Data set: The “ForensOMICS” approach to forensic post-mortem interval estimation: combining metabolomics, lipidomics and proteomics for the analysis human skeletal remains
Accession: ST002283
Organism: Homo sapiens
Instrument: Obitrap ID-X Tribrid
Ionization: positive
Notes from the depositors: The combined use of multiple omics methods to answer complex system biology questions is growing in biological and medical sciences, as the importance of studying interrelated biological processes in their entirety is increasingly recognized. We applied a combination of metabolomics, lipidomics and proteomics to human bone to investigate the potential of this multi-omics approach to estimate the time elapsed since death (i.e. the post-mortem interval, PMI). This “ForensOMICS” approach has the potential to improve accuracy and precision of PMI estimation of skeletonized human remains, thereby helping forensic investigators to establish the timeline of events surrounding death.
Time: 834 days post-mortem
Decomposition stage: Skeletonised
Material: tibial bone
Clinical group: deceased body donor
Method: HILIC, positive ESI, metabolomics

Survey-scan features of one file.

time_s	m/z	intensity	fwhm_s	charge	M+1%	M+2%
220	393.2089	5.2e4	7	-	-	-
220	290.1101	1.7e5	5	-	-	-
220	188.1274	1.3e5	6	-	-	-
220	179.1172	5.4e4	8	-	-	-
221	141.0653	2.4e5	5	-	-	-
221	513.8161	1.6e5	6	-	-	-
221	573.8481	1.3e5	6	-	-	-
221	244.1282	7.0e4	8	-	-	-
221	225.1225	6.1e4	7	-	-	-
221	322.1364	6.0e4	8	-	-	-
221	337.1486	5.5e4	9	-	-	-
222	369.2490	1.0e5	7	-	-	-
222	307.1366	7.6e4	6	-	-	-
222	266.1104	7.5e4	6	-	-	-
223	285.1547	1.6e5	6	1	17	-
223	254.1124	1.0e5	7	-	-	-
223	167.0809	6.9e4	6	-	-	-
223	343.2079	6.4e4	6	-	-	-
224	252.0945	1.5e5	4	-	-	-
224	242.1126	8.5e4	24	-	-	-
224	453.7838	6.4e4	11	-	-	-
224	139.0860	5.6e4	6	-	-	-
224	494.8103	1.6e5	10	-	-	-
225	286.1387	7.2e4	5	-	-	-
225	262.1152	6.5e4	9	-	-	-
225	240.1333	2.4e5	8	-	-	-
225	622.1020	1.2e5	2	-	-	-
225	534.0505	1.2e5	17	-	-	-
225	128.0700	1.2e5	4	-	-	-
225	539.0477	9.7e4	17	-	-	-
225	308.1205	8.0e4	5	-	-	-
225	228.1333	7.7e4	5	-	-	-
225	298.1750	6.8e4	9	-	-	-
225	538.3435	6.8e4	18	-	-	-
225	314.1699	6.5e4	8	-	-	-
225	464.4297	5.7e4	23	-	-	-
225	383.2283	5.4e4	8	-	-	-
225	543.3382	5.4e4	10	-	-	-
225	533.8406	5.2e4	36	-	-	-
226	241.1286	6.1e4	5	-	-	-
226	599.8797	7.7e4	30	-	-	-
228	279.1053	6.3e4	5	-	-	-
228	240.0969	5.4e4	6	-	-	-
228	217.0963	1.1e5	5	-	-	-
228	143.0809	8.5e4	5	-	-	-
228	524.7070	8.5e4	9	-	-	-
228	238.1175	6.4e4	8	-	-	-
228	400.2179	5.3e4	4	-	-	-
229	667.3062	1.1e5	5	1	34	-
229	531.2543	6.1e4	5	-	-	-
229	186.1230	5.9e4	6	-	-	-
229	198.0787	3.2e5	4	-	-	-
229	166.0969	1.5e5	6	-	-	-
229	173.4605	8.1e4	6	-	-	-
229	381.1762	5.6e4	7	-	-	-
229	174.0689	5.2e4	4	-	-	-
230	194.0917	5.4e4	4	-	-	-
231	214.1178	7.2e4	14	-	-	-
232	144.1013	6.3e4	12	-	-	-
232	236.1002	5.6e4	7	-	-	-
232	353.1810	1.0e5	19	-	-	-
232	242.1490	1.0e5	5	-	-	-
232	343.1968	8.7e4	5	-	-	-
232	254.1490	7.6e4	6	-	-	-
232	113.1068	7.6e4	10	-	-	-
233	392.1900	3.2e5	9	1	19	-
233	370.2080	2.7e5	9	1	14	-
233	506.2594	2.0e5	5	1	24	-
233	125.1068	8.2e4	12	-	-	-
233	229.1174	6.9e4	12	-	-	-
233	426.2341	6.4e4	7	-	-	-
233	174.0867	2.2e5	7	-	-	-
233	287.1704	6.2e4	6	-	-	-
233	455.2604	5.1e4	9	-	-	-
234	244.1283	2.9e5	6	1	16	-
234	290.1588	1.8e5	5	-	-	-
234	140.0522	1.3e5	3	-	-	-
234	270.1439	1.1e5	7	-	-	-
234	309.1526	1.0e5	7	-	-	-
234	177.0764	7.1e4	6	-	-	-
234	598.0836	5.6e4	9	-	-	-
235	209.0913	3.2e5	6	1	11	-
235	243.1330	2.3e5	6	-	-	-
235	266.1103	1.6e5	11	-	-	-
235	312.1406	1.3e5	6	-	-	-
235	248.0997	7.9e4	5	-	-	-
235	157.0966	6.6e4	6	-	-	-
235	252.1333	5.6e4	9	-	-	-
235	321.1537	5.2e4	7	-	-	-
235	200.1023	3.2e5	5	-	-	-
235	138.1020	9.6e4	10	-	-	-
235	146.1170	8.7e4	10	-	-	-
235	245.1599	7.9e4	5	-	-	-
235	337.1472	7.2e4	5	-	-	-
236	399.1866	2.6e5	5	1	31	-
236	245.0945	6.1e4	5	-	-	-
237	748.5346	3.3e5	3	-	-	-
237	813.5702	3.3e5	6	-	-	-
237	183.0757	3.2e5	5	-	-	-
237	366.1744	3.1e5	5	1	11	-
237	682.4951	3.0e5	6	-	-	-
237	172.1074	2.7e5	11	-	-	-
237	378.1763	2.0e5	5	-	-	-
237	304.2988	1.9e5	13	-	-	-
237	396.2233	1.8e5	5	-	-	-
237	182.0917	1.8e5	5	-	-	-
237	857.5962	1.6e5	5	1	53	-
237	577.3647	1.6e5	2	-	-	-
237	155.0809	1.5e5	5	-	-	-
237	905.6932	1.4e5	7	-	-	-
237	344.1920	1.4e5	5	-	-	-
237	123.0912	1.4e5	5	-	-	-
237	832.6325	1.3e5	5	-	-	-
237	438.3777	1.3e5	6	-	-	-
237	298.1387	1.3e5	3	-	-	-
237	568.3982	1.3e5	2	-	-	-
237	534.0507	1.2e5	16	-	-	-
237	580.4275	1.2e5	6	-	-	-
237	721.5046	1.1e5	4	1	52	-
237	418.2053	1.1e5	4	-	-	-
237	259.1391	1.1e5	9	-	-	-
237	793.0618	1.0e5	2	-	-	-
237	457.2396	9.9e4	4	-	-	-
237	401.2612	9.7e4	3	2	49	-
237	594.9451	9.6e4	6	-	-	-
237	121.0391	9.3e4	5	-	-	-
237	596.5077	8.9e4	6	-	-	-
237	866.0949	8.5e4	3	-	-	-
237	622.4388	8.4e4	16	-	-	-
237	612.5023	8.2e4	15	-	-	-
237	356.1919	8.1e4	5	-	-	-
237	341.1811	7.6e4	7	-	-	-
237	365.1427	7.5e4	7	-	-	-
237	345.2304	7.4e4	3	-	-	-
237	258.1439	7.4e4	4	-	-	-
237	343.1604	7.4e4	5	-	-	-
237	436.2159	7.4e4	5	-	-	-
237	923.6357	7.3e4	8	-	-	-
237	444.2442	7.2e4	6	-	-	-
237	841.5203	7.2e4	6	-	-	-
237	300.1907	7.2e4	5	-	-	-
237	776.4836	7.0e4	8	-	-	-
237	536.4014	6.4e4	12	-	-	-
237	280.1262	6.3e4	10	-	-	-
237	572.9312	6.2e4	7	-	-	-
237	685.5630	6.1e4	5	-	-	-
237	651.4537	6.1e4	6	-	-	-
237	760.4606	6.0e4	21	-	-	-
237	320.1206	5.9e4	4	-	-	-
237	668.9814	5.9e4	41	-	-	-
237	255.1119	5.9e4	4	-	-	-
237	665.7950	5.9e4	4	-	-	-
237	710.4462	5.8e4	13	-	-	-
237	910.1208	5.8e4	17	-	-	-
237	418.1689	5.7e4	6	-	-	-
237	338.1810	5.7e4	20	-	-	-
237	211.1070	5.6e4	7	-	-	-
237	569.0674	5.6e4	6	-	-	-
237	227.1859	5.6e4	9	-	-	-
237	408.3675	5.5e4	7	-	-	-
237	144.0802	5.4e4	5	-	-	-
237	609.3849	5.4e4	7	-	-	-
237	138.0656	5.4e4	10	-	-	-
237	653.4126	5.4e4	4	-	-	-
237	644.4071	5.3e4	4	-	-	-
238	228.1334	2.3e5	5	-	-	-
239	250.1154	9.2e4	6	-	-	-
239	210.0842	5.4e4	11	-	-	-
240	108.0803	1.5e5	7	-	-	-
240	103.0991	1.4e5	4	-	-	-
240	226.0677	1.2e5	5	-	-	-
240	101.0593	1.1e5	2	-	-	-
240	382.2079	7.0e4	10	-	-	-
240	764.5466	6.1e4	8	-	-	-
240	694.3165	5.5e4	3	-	-	-
241	554.3917	6.3e4	8	-	-	-
242	131.0809	1.4e5	9	-	-	-
242	280.0893	2.7e5	4	1	20	-
242	173.4618	2.0e5	2	-	-	-
242	258.1075	1.6e5	5	-	-	-
242	103.0991	1.5e5	3	-	-	-
242	534.3864	8.3e4	4	-	-	-
242	216.0971	5.7e4	4	-	-	-
243	120.0802	2.4e5	3	-	-	-
243	114.0543	9.5e4	2	-	-	-
244	120.0803	2.0e5	3	-	-	-
244	102.1058	1.3e5	4	-	-	-
244	242.1490	6.2e4	10	-	-	-
244	567.6940	5.7e4	5	-	-	-
244	646.9683	5.3e4	7	-	-	-
244	160.1224	6.5e4	6	-	-	-
245	494.8103	1.9e5	16	-	-	-
245	592.7523	1.4e5	6	-	-	-
246	153.0629	3.4e5	5	-	-	-
246	141.1129	1.9e5	5	-	-	-
246	161.1139	1.6e5	5	-	-	-
246	160.6796	1.5e5	4	-	-	-
246	159.5384	1.4e5	4	-	-	-
246	158.0242	1.2e5	4	-	-	-
246	554.0576	9.4e4	9	-	-	-
